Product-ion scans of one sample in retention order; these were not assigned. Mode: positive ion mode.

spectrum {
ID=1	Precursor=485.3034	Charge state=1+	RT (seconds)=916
│ MZ │ Intensity │
│ 181.1746 │ 146 │
│ 253.1204 │ 141 │
│ 256.2054 │ 136 │
│ 281.1991 │ 137 │
│ 339.3029 │ 155 │
│ 353.2851 │ 154 │
│ 355.0747 │ 178 │
│ 359.1593 │ 385 │
│ 397.0940 │ 311 │
│ 401.0147 │ 200 │
│ 411.2196 │ 213 │
│ 425.0757 │ 889 │
│ 426.0620 │ 201 │
│ 427.1846 │ 299 │
│ 439.1888 │ 133 │
│ 441.0433 │ 133 │
│ 449.1555 │ 136 │
│ 466.6736 │ 308 │
│ 467.3252 │ 999 │
│ 468.3064 │ 305 │
│ 476.0290 │ 170 │
│ 476.8215 │ 153 │
}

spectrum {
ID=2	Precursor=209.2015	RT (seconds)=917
│ MZ │ Intensity │
│ 85.0352 │ 16 │
│ 99.0312 │ 12 │
│ 100.1202 │ 145 │
│ 107.1286 │ 11 │
│ 109.0528 │ 14 │
│ 123.1179 │ 43 │
│ 124.1222 │ 92 │
│ 125.0803 │ 18 │
│ 135.1217 │ 106 │
│ 139.0166 │ 242 │
│ 148.9827 │ 693 │
│ 151.1214 │ 141 │
│ 152.1894 │ 264 │
│ 153.1877 │ 96 │
│ 159.1808 │ 11 │
│ 163.2045 │ 68 │
│ 165.2028 │ 30 │
│ 167.1883 │ 443 │
│ 168.0091 │ 22 │
│ 177.2291 │ 46 │
│ 182.2239 │ 475 │
│ 191.1605 │ 999 │
}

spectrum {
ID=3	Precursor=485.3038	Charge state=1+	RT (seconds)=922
│ MZ │ Intensity │
│ 123.0419 │ 876 │
│ 134.9948 │ 339 │
│ 164.9199 │ 488 │
│ 174.1485 │ 459 │
│ 181.0841 │ 999 │
│ 195.0996 │ 680 │
│ 209.0784 │ 596 │
│ 256.2633 │ 827 │
│ 273.1768 │ 295 │
│ 329.1729 │ 497 │
│ 353.1587 │ 296 │
│ 353.1923 │ 840 │
│ 425.1796 │ 564 │
}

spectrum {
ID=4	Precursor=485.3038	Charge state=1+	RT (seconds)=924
│ MZ │ Intensity │
│ 181.0983 │ 107 │
│ 223.1570 │ 116 │
│ 297.1053 │ 107 │
│ 313.0973 │ 139 │
│ 337.1734 │ 126 │
│ 353.2566 │ 179 │
│ 359.2651 │ 187 │
│ 367.2650 │ 159 │
│ 383.3047 │ 117 │
│ 385.1376 │ 110 │
│ 397.0282 │ 326 │
│ 401.0162 │ 159 │
│ 411.2896 │ 168 │
│ 424.2586 │ 127 │
│ 425.1217 │ 645 │
│ 426.1349 │ 127 │
│ 427.2300 │ 292 │
│ 440.5033 │ 113 │
│ 441.1625 │ 135 │
│ 467.1587 │ 999 │
│ 468.2979 │ 483 │
│ 476.8141 │ 159 │
}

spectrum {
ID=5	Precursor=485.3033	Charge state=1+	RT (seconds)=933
│ MZ │ Intensity │
│ 265.1485 │ 89 │
│ 267.1194 │ 117 │
│ 283.2020 │ 124 │
│ 291.2080 │ 111 │
│ 297.2836 │ 124 │
│ 313.1752 │ 99 │
│ 341.1333 │ 95 │
│ 353.2723 │ 155 │
│ 355.1385 │ 302 │
│ 359.3053 │ 235 │
│ 369.0556 │ 114 │
│ 385.1386 │ 98 │
│ 397.1341 │ 131 │
│ 400.1671 │ 111 │
│ 411.1711 │ 121 │
│ 425.2148 │ 704 │
│ 426.2719 │ 113 │
│ 427.2184 │ 264 │
│ 449.2054 │ 106 │
│ 467.2084 │ 999 │
│ 468.3500 │ 329 │
│ 476.9955 │ 269 │
}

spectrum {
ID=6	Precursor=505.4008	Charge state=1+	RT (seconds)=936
│ MZ │ Intensity │
│ 179.0974 │ 86 │
│ 329.2556 │ 71 │
│ 335.0482 │ 133 │
│ 353.2809 │ 80 │
│ 355.2177 │ 74 │
│ 391.3160 │ 138 │
│ 405.3428 │ 125 │
│ 411.2894 │ 73 │
│ 417.2663 │ 90 │
│ 421.0626 │ 204 │
│ 447.1108 │ 288 │
│ 448.3925 │ 245 │
│ 456.8290 │ 141 │
│ 461.1933 │ 88 │
│ 469.8850 │ 84 │
│ 484.2894 │ 125 │
│ 485.6673 │ 76 │
│ 487.5070 │ 628 │
│ 488.4503 │ 312 │
│ 489.1970 │ 170 │
│ 497.0988 │ 999 │
│ 505.3976 │ 855 │
}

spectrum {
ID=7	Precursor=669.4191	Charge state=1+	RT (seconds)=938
│ MZ │ Intensity │
│ 309.2796 │ 63 │
│ 341.3740 │ 53 │
│ 357.2522 │ 53 │
│ 379.2471 │ 59 │
│ 399.2242 │ 69 │
│ 451.3758 │ 100 │
│ 455.5080 │ 48 │
│ 459.4024 │ 76 │
│ 523.4197 │ 89 │
│ 539.3140 │ 113 │
│ 581.4478 │ 55 │
│ 584.2714 │ 136 │
│ 584.9646 │ 61 │
│ 608.8517 │ 62 │
│ 609.5762 │ 61 │
│ 611.4854 │ 999 │
│ 613.2150 │ 233 │
│ 616.6288 │ 52 │
│ 627.0164 │ 102 │
│ 633.3817 │ 97 │
│ 651.2610 │ 135 │
│ 652.3830 │ 153 │
}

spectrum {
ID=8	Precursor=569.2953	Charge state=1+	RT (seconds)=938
│ MZ │ Intensity │
│ 345.0450 │ 12 │
│ 401.1078 │ 185 │
│ 457.1707 │ 999 │
│ 513.2335 │ 150 │
}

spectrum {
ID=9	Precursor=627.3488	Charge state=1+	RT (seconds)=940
│ MZ │ Intensity │
│ 195.0534 │ 29 │
│ 323.2020 │ 23 │
│ 341.2340 │ 26 │
│ 369.0302 │ 31 │
│ 383.3709 │ 24 │
│ 439.3559 │ 28 │
│ 453.3121 │ 38 │
│ 469.3622 │ 999 │
│ 481.2419 │ 29 │
│ 495.2905 │ 32 │
│ 497.2589 │ 69 │
│ 523.0955 │ 24 │
│ 529.4425 │ 30 │
│ 535.4833 │ 35 │
│ 539.0967 │ 37 │
│ 541.9413 │ 35 │
│ 545.0510 │ 24 │
│ 553.2876 │ 55 │
│ 567.2530 │ 192 │
│ 569.3124 │ 84 │
│ 609.4224 │ 72 │
│ 610.5306 │ 87 │
}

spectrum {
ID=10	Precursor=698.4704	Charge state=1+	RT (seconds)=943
│ MZ │ Intensity │
│ 146.9822 │ 223 │
│ 311.2966 │ 17 │
│ 474.4678 │ 30 │
│ 475.4715 │ 19 │
│ 492.4771 │ 24 │
│ 493.4788 │ 17 │
│ 499.2366 │ 25 │
│ 514.4610 │ 999 │
│ 515.4641 │ 784 │
│ 555.3069 │ 20 │
│ 638.4533 │ 406 │
│ 639.4567 │ 344 │
}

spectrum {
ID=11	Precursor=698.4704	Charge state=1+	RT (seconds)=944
│ MZ │ Intensity │
│ 514.6221 │ 28 │
│ 515.5841 │ 16 │
│ 611.4529 │ 28 │
│ 638.5392 │ 999 │
│ 639.5251 │ 736 │
}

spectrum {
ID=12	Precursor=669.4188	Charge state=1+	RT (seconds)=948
│ MZ │ Intensity │
│ 253.1182 │ 170 │
│ 367.2137 │ 143 │
│ 368.9529 │ 232 │
│ 425.1124 │ 294 │
│ 495.2491 │ 179 │
│ 511.2902 │ 125 │
│ 523.3147 │ 125 │
│ 539.3806 │ 233 │
│ 567.0253 │ 137 │
│ 571.3556 │ 352 │
│ 581.1968 │ 277 │
│ 584.1208 │ 135 │
│ 595.4230 │ 137 │
│ 596.8297 │ 130 │
│ 606.3305 │ 260 │
│ 609.2800 │ 529 │
│ 611.2934 │ 999 │
│ 613.6006 │ 139 │
│ 626.4280 │ 154 │
│ 651.2409 │ 286 │
│ 652.1603 │ 226 │
│ 660.2632 │ 169 │
}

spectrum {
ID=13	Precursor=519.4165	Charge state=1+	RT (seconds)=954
│ MZ │ Intensity │
│ 237.1248 │ 109 │
│ 252.7820 │ 90 │
│ 284.1620 │ 90 │
│ 311.2970 │ 144 │
│ 361.3147 │ 112 │
│ 387.1162 │ 134 │
│ 410.9821 │ 96 │
│ 431.3241 │ 132 │
│ 433.7815 │ 111 │
│ 435.0022 │ 171 │
│ 443.4216 │ 170 │
│ 445.2975 │ 92 │
│ 459.1240 │ 374 │
│ 460.0544 │ 86 │
│ 461.2074 │ 569 │
│ 462.0893 │ 114 │
│ 478.2126 │ 100 │
│ 483.2962 │ 130 │
│ 487.3516 │ 93 │
│ 501.3617 │ 999 │
│ 502.4252 │ 372 │
│ 513.6707 │ 357 │
}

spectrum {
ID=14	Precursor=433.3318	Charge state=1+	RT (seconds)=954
│ MZ │ Intensity │
│ 98.9841 │ 432 │
│ 121.1008 │ 33 │
│ 123.1170 │ 40 │
│ 128.9129 │ 42 │
│ 135.1176 │ 38 │
│ 149.0237 │ 999 │
│ 167.0711 │ 48 │
│ 200.8809 │ 33 │
│ 205.1072 │ 74 │
│ 210.9502 │ 84 │
│ 213.2508 │ 37 │
│ 275.7371 │ 38 │
│ 349.1067 │ 34 │
│ 357.7212 │ 42 │
│ 415.3937 │ 45 │
│ 430.8664 │ 42 │
}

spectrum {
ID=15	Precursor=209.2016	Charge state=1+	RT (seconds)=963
│ MZ │ Intensity │
│ 100.1275 │ 208 │
│ 110.1090 │ 28 │
│ 113.0913 │ 51 │
│ 123.1365 │ 28 │
│ 124.1346 │ 89 │
│ 133.1348 │ 36 │
│ 135.1303 │ 52 │
│ 139.1425 │ 328 │
│ 149.1041 │ 783 │
│ 151.1401 │ 77 │
│ 152.1130 │ 251 │
│ 153.1223 │ 139 │
│ 163.1854 │ 116 │
│ 166.1345 │ 123 │
│ 167.1424 │ 497 │
│ 168.0963 │ 32 │
│ 173.1504 │ 79 │
│ 179.0479 │ 29 │
│ 181.1960 │ 79 │
│ 182.1872 │ 573 │
│ 191.1032 │ 999 │
│ 192.2463 │ 169 │
}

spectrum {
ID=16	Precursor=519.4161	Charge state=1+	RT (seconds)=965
│ MZ │ Intensity │
│ 255.2227 │ 107 │
│ 271.1003 │ 79 │
│ 313.1952 │ 64 │
│ 373.2982 │ 65 │
│ 387.1909 │ 103 │
│ 399.1966 │ 86 │
│ 405.2675 │ 73 │
│ 415.2335 │ 64 │
│ 433.8779 │ 100 │
│ 434.9631 │ 152 │
│ 437.1147 │ 75 │
│ 445.0847 │ 111 │
│ 455.7848 │ 71 │
│ 459.1071 │ 324 │
│ 460.2958 │ 179 │
│ 461.2654 │ 273 │
│ 475.0391 │ 158 │
│ 483.4422 │ 73 │
│ 484.2944 │ 110 │
│ 501.3898 │ 999 │
│ 502.3133 │ 218 │
│ 513.5247 │ 95 │
}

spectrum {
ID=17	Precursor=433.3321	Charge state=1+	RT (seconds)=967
│ MZ │ Intensity │
│ 83.0866 │ 29 │
│ 85.0478 │ 365 │
│ 99.0729 │ 169 │
│ 127.0420 │ 530 │
│ 141.0429 │ 620 │
│ 149.0698 │ 227 │
│ 167.0714 │ 26 │
│ 223.1224 │ 38 │
│ 275.0674 │ 999 │
│ 289.0762 │ 879 │
│ 293.1004 │ 207 │
│ 307.1396 │ 226 │
│ 318.9278 │ 25 │
│ 320.9579 │ 57 │
│ 322.9641 │ 64 │
│ 345.1269 │ 35 │
│ 373.1274 │ 65 │
│ 375.1313 │ 31 │
│ 377.2467 │ 65 │
│ 391.3973 │ 32 │
│ 415.2394 │ 193 │
│ 416.2470 │ 157 │
}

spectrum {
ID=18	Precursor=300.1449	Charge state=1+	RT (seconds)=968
│ MZ │ Intensity │
│ 155.1221 │ 36 │
│ 211.1286 │ 89 │
│ 226.1875 │ 62 │
│ 237.2200 │ 83 │
│ 240.2422 │ 114 │
│ 241.1657 │ 125 │
│ 254.1863 │ 76 │
│ 255.0917 │ 37 │
│ 256.0788 │ 36 │
│ 258.1182 │ 63 │
│ 264.1467 │ 51 │
│ 265.2165 │ 47 │
│ 282.1241 │ 404 │
│ 283.1350 │ 999 │
}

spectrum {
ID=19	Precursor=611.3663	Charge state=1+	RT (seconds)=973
│ MZ │ Intensity │
│ 443.1792 │ 172 │
│ 444.1826 │ 66 │
│ 499.2414 │ 999 │
│ 500.2444 │ 461 │
│ 501.2477 │ 24 │
│ 555.3042 │ 258 │
│ 556.3079 │ 141 │
│ 611.3677 │ 19 │
}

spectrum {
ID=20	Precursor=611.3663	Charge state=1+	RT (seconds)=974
│ MZ │ Intensity │
│ 499.0887 │ 46 │
│ 500.0534 │ 576 │
│ 555.1782 │ 668 │
│ 555.8918 │ 999 │
}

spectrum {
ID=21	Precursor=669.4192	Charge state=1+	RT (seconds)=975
│ MZ │ Intensity │
│ 539.3859 │ 18 │
│ 555.4188 │ 26 │
│ 584.9445 │ 14 │
│ 609.4858 │ 27 │
│ 610.7850 │ 77 │
│ 611.4390 │ 999 │
│ 612.4332 │ 341 │
│ 613.3678 │ 15 │
│ 614.1010 │ 15 │
│ 633.3139 │ 12 │
│ 639.5482 │ 12 │
│ 650.7125 │ 10 │
│ 651.4438 │ 22 │
│ 652.3135 │ 32 │
│ 653.5505 │ 34 │
}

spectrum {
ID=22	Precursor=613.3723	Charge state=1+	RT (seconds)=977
│ MZ │ Intensity │
│ 443.1741 │ 22 │
│ 444.1812 │ 79 │
│ 445.1837 │ 109 │
│ 499.2406 │ 50 │
│ 500.2438 │ 479 │
│ 501.2474 │ 999 │
│ 556.3065 │ 54 │
│ 557.3092 │ 252 │
│ 613.3740 │ 25 │
}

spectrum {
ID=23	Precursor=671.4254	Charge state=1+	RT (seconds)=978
│ MZ │ Intensity │
│ 284.0289 │ 44 │
│ 410.3438 │ 31 │
│ 429.1849 │ 47 │
│ 431.2564 │ 48 │
│ 469.3304 │ 55 │
│ 499.5309 │ 35 │
│ 509.3101 │ 59 │
│ 541.3626 │ 121 │
│ 553.3214 │ 44 │
│ 556.5098 │ 32 │
│ 559.3215 │ 129 │
│ 583.3649 │ 35 │
│ 586.3357 │ 62 │
│ 588.5298 │ 46 │
│ 611.2207 │ 195 │
│ 612.3985 │ 977 │
│ 613.4004 │ 216 │
│ 615.3267 │ 95 │
│ 627.4507 │ 43 │
│ 653.3667 │ 105 │
│ 654.6490 │ 63 │
│ 671.4316 │ 999 │
}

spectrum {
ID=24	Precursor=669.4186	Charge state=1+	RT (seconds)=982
│ MZ │ Intensity │
│ 195.0854 │ 25 │
│ 347.4085 │ 119 │
│ 363.7914 │ 11 │
│ 399.2729 │ 24 │
│ 407.2229 │ 30 │
│ 426.7258 │ 24 │
│ 451.0122 │ 19 │
│ 488.2936 │ 33 │
│ 525.4357 │ 32 │
│ 538.3596 │ 51 │
│ 539.1924 │ 14 │
│ 545.5532 │ 44 │
│ 581.1373 │ 39 │
│ 583.6664 │ 36 │
│ 593.5063 │ 50 │
│ 609.5249 │ 43 │
│ 611.4451 │ 999 │
│ 622.4966 │ 41 │
│ 651.3878 │ 122 │
}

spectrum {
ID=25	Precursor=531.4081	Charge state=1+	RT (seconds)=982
│ MZ │ Intensity │
│ 111.1445 │ 90 │
│ 123.0171 │ 19 │
│ 169.1961 │ 12 │
│ 185.2285 │ 40 │
│ 255.3092 │ 11 │
│ 273.2257 │ 409 │
│ 291.1969 │ 310 │
│ 345.2620 │ 999 │
│ 363.2425 │ 18 │
│ 513.3703 │ 469 │
}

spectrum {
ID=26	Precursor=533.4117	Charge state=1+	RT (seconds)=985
│ MZ │ Intensity │
│ 104.9816 │ 13 │
│ 107.0429 │ 13 │
│ 111.1023 │ 155 │
│ 112.1349 │ 54 │
│ 123.0580 │ 26 │
│ 125.1053 │ 55 │
│ 167.1773 │ 66 │
│ 168.1727 │ 35 │
│ 169.2130 │ 23 │
│ 185.2390 │ 53 │
│ 273.2136 │ 352 │
│ 274.1920 │ 393 │
│ 275.1855 │ 257 │
│ 291.2153 │ 248 │
│ 292.2025 │ 278 │
│ 293.2115 │ 176 │
│ 345.2312 │ 603 │
│ 346.2261 │ 980 │
│ 347.2155 │ 662 │
│ 365.2083 │ 14 │
│ 514.4105 │ 999 │
│ 515.4194 │ 560 │
}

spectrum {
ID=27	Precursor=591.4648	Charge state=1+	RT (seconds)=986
│ MZ │ Intensity │
│ 137.1508 │ 52 │
│ 211.0848 │ 71 │
│ 237.1068 │ 52 │
│ 267.3026 │ 35 │
│ 279.2063 │ 40 │
│ 354.9996 │ 42 │
│ 386.7347 │ 38 │
│ 401.2522 │ 31 │
│ 422.4929 │ 36 │
│ 461.3232 │ 130 │
│ 481.2578 │ 31 │
│ 487.1644 │ 100 │
│ 510.3739 │ 43 │
│ 524.4355 │ 47 │
│ 531.4959 │ 320 │
│ 532.6697 │ 597 │
│ 533.5443 │ 999 │
│ 535.3245 │ 39 │
│ 547.8635 │ 71 │
│ 555.2552 │ 75 │
│ 573.5044 │ 934 │
│ 574.5790 │ 393 │
}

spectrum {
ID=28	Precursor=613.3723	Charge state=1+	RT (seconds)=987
│ MZ │ Intensity │
│ 205.0018 │ 11 │
│ 373.1904 │ 21 │
│ 443.1792 │ 14 │
│ 444.1823 │ 78 │
│ 445.1844 │ 98 │
│ 499.2423 │ 46 │
│ 500.2444 │ 470 │
│ 501.2477 │ 999 │
│ 556.3076 │ 57 │
│ 557.3099 │ 262 │
│ 613.3711 │ 26 │
}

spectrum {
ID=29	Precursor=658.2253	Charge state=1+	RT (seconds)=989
│ MZ │ Intensity │
│ 163.0610 │ 70 │
│ 165.0576 │ 13 │
│ 223.0645 │ 10 │
│ 237.0802 │ 999 │
│ 238.0808 │ 294 │
│ 239.0766 │ 410 │
│ 281.0533 │ 11 │
│ 311.0994 │ 53 │
│ 312.0997 │ 14 │
│ 313.0969 │ 49 │
}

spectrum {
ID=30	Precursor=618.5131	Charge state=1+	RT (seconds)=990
│ MZ │ Intensity │
│ 371.3250 │ 24 │
│ 375.3514 │ 18 │
│ 389.3789 │ 19 │
│ 490.0453 │ 18 │
│ 491.1216 │ 18 │
│ 531.3923 │ 999 │
│ 532.2351 │ 23 │
│ 533.1411 │ 29 │
│ 550.6085 │ 20 │
│ 558.3240 │ 61 │
│ 559.6039 │ 32 │
│ 560.3954 │ 44 │
│ 561.2352 │ 18 │
│ 565.3491 │ 20 │
│ 572.8661 │ 22 │
│ 574.7879 │ 23 │
│ 582.2867 │ 36 │
│ 583.3704 │ 56 │
│ 599.5538 │ 31 │
│ 600.4436 │ 116 │
│ 601.4089 │ 68 │
│ 609.5302 │ 34 │
}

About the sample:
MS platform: LTQ Velos ETD
Preparation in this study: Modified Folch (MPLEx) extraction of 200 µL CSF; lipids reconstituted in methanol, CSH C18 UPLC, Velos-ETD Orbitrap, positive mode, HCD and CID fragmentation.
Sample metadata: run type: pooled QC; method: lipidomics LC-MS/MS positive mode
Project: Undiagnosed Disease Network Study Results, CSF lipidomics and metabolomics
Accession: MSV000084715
